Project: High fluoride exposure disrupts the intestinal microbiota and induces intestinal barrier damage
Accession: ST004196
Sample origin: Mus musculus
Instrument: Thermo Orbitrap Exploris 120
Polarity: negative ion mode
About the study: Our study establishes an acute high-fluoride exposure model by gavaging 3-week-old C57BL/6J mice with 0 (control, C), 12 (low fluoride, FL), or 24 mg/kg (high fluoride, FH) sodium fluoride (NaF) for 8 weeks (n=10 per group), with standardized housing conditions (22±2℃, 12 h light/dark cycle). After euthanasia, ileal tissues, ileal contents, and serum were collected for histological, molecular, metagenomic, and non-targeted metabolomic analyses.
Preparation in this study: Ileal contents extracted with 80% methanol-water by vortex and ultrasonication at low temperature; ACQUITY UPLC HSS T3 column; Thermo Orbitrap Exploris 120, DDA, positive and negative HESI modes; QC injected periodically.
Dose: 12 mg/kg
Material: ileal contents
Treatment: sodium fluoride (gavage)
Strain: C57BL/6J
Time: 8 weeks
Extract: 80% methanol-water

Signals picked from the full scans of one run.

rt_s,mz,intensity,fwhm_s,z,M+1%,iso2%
359,372.2533,6.1e5,2,1,24,-
359,369.2750,2.0e6,2,1,25,-
359,190.9280,9.2e5,27,-,-,-
359,442.2952,8.3e5,3,-,-,-
359,339.2532,3.6e5,3,-,-,-
359,677.2985,9.0e5,2,1,56,-
359,348.2533,7.6e5,2,1,24,-
359,595.4931,4.3e5,5,1,36,-
359,469.2003,4.3e5,3,1,35,-
359,146.9383,4.0e5,17,-,-,-
360,555.3431,9.9e5,2,1,32,17
360,590.2206,6.9e5,2,1,46,-
360,207.8363,5.3e5,7,-,-,-
360,194.9054,5.1e5,8,-,-,-
360,441.3005,4.3e5,2,-,-,-
360,621.3636,1.0e6,2,1,46,-
360,417.2848,5.9e5,3,1,29,-
360,205.8393,5.0e5,7,-,-,-
361,428.2797,1.8e6,2,1,36,7
361,522.1353,8.3e5,4,1,22,-
361,310.2380,6.7e5,3,1,22,-
361,528.2048,6.1e5,2,1,41,-
361,441.2843,5.4e5,3,-,-,-
361,98.9389,3.1e6,5,-,-,-
361,518.1416,2.5e6,5,1,24,95
361,557.1505,8.6e5,5,1,54,16
361,402.2672,5.7e5,3,1,41,-
361,443.1567,3.8e5,3,1,27,36
361,395.1520,1.9e6,3,1,31,-
361,505.3004,8.8e5,2,1,25,-
361,397.2041,3.9e5,6,1,33,-
362,462.2274,4.6e5,3,1,29,-
362,472.0420,3.8e5,2,1,34,93
362,317.2114,1.1e6,2,1,19,-
362,235.8196,3.6e5,19,-,-,-
363,201.8016,2.0e6,28,-,-,-
363,537.3264,8.1e5,3,1,28,-
363,693.2932,6.7e5,3,1,46,15
363,234.8193,1.4e6,48,-,-,-
363,566.2200,1.0e6,2,1,45,13
363,502.2723,3.5e5,2,1,39,-
364,609.3633,1.1e6,3,1,38,-
364,236.8165,6.5e5,19,-,-,-
364,341.2111,3.9e5,2,-,-,-
364,299.2585,3.5e5,3,1,26,-
364,323.1708,9.5e5,3,1,22,-
364,504.2049,7.4e5,3,1,51,-
364,369.1728,5.0e5,6,1,27,-
364,384.2534,2.8e6,2,1,25,4
364,478.2713,1.5e6,2,1,30,27
364,510.2830,1.0e6,2,1,26,-
364,193.8151,9.4e5,20,-,-,-
364,250.1443,9.2e5,2,1,18,-
364,337.1420,9.0e5,2,1,20,34
364,401.0903,8.5e5,3,1,32,-
364,484.1788,6.6e5,2,1,36,-
364,588.2255,5.8e5,2,1,36,48
364,384.2742,4.6e5,3,1,29,-
364,409.3061,1.7e6,2,1,26,-
364,480.2051,1.3e6,2,1,38,10
364,560.2312,8.5e5,2,1,40,-
364,885.5979,6.4e5,1,1,54,-
364,509.2321,5.4e5,3,1,36,-
364,198.8079,4.3e5,29,-,-,-
365,295.2272,1.4e6,3,1,21,-
365,580.2339,5.7e5,3,1,39,-
365,100.9294,3.9e5,5,-,-,-
366,492.3105,3.9e5,2,1,39,-
366,416.2795,5.5e5,2,1,39,-
366,249.1490,3.6e5,3,-,-,-
367,395.2905,2.5e6,3,1,27,-
367,392.2795,9.1e5,2,1,23,-
367,521.4929,4.4e5,48,-,-,-
367,495.2158,5.3e5,3,1,38,-
367,577.3735,4.5e5,4,1,35,-
367,460.1786,9.3e5,2,1,32,-
367,396.2302,4.8e5,2,1,23,36
368,423.3469,7.1e5,11,-,-,-
368,568.3609,1.4e6,4,1,28,7
368,429.2851,4.8e5,3,-,-,-
368,476.2772,2.6e6,29,1,29,-
368,428.2831,6.2e5,3,-,-,-
368,324.2537,4.1e5,2,-,-,-
369,372.2301,1.0e6,2,1,23,30
369,432.2568,9.8e5,2,1,25,-
369,100.9291,4.0e5,6,-,-,-
369,583.4562,3.6e5,3,1,43,-
369,436.1786,1.7e6,2,1,28,8
369,497.0948,5.4e5,2,1,28,77
369,404.2409,4.5e5,2,-,-,-
369,371.2217,4.2e5,2,-,-,-
369,284.8405,3.6e5,22,-,-,-
369,257.8560,3.5e5,67,-,-,-
369,576.2024,4.3e5,28,-,-,-
369,269.2116,3.8e5,2,-,-,-
370,408.2567,1.1e6,2,1,25,-
370,342.2639,9.2e5,2,1,27,-
371,398.2691,1.3e6,2,1,24,-
371,479.3369,7.5e5,2,1,29,-
371,410.2901,4.8e5,2,1,22,-
